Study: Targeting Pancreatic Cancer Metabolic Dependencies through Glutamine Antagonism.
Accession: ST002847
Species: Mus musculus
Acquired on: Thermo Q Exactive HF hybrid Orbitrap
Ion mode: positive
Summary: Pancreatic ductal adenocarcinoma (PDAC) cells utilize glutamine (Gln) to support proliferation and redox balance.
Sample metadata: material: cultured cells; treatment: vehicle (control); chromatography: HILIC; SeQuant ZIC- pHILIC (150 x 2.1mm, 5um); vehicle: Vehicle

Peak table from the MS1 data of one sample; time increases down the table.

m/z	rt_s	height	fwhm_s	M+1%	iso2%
121.953	1536	3.2e4	14	-	-
356.855	1537	1.2e5	11	-	-
121.954	1538	3.1e4	14	-	-
184.920	1540	1.2e5	11	-	-
103.956	1540	8.0e4	32	-	-
412.821	1540	5.0e4	10	-	-
212.150	1540	3.1e4	10	-	-
306.857	1543	1.5e5	10	-	-
372.829	1543	6.4e4	11	-	-
428.796	1543	3.6e4	10	-	-
388.802	1544	5.7e4	11	-	-
322.831	1545	1.1e5	14	-	-
404.776	1548	4.6e4	13	-	-
121.951	1548	3.3e4	16	-	-
78.956	1550	2.0e5	51	-	-
284.837	1550	3.8e4	42	-	-
338.805	1553	9.3e4	36	-	-
245.978	1558	4.7e4	28	-	-
96.928	1559	2.2e5	25	-	-
314.787	1559	1.5e5	20	-	-
232.040	1559	7.1e4	33	-	-
370.753	1559	4.4e4	18	-	-
232.841	1561	6.0e4	24	-	-
436.724	1561	4.8e4	24	-	-
354.779	1562	1.0e5	26	-	-
316.785	1562	4.6e4	21	-	-
356.777	1562	3.2e4	26	-	-
421.172	1564	5.9e4	54	23	-
212.040	1564	3.9e4	5	-	-
216.867	1565	1.4e5	35	-	-
300.811	1565	7.1e4	29	-	-
121.951	1565	3.4e4	21	-	-
398.768	1565	3.2e4	24	-	-
138.919	1566	7.6e4	40	-	-
420.750	1566	5.1e4	33	-	-
212.150	1568	4.6e4	7	-	-
121.966	1572	1.1e5	26	-	-
200.894	1579	1.1e5	18	-	-
322.831	1579	9.1e4	17	-	-
388.803	1579	4.1e4	17	-	-
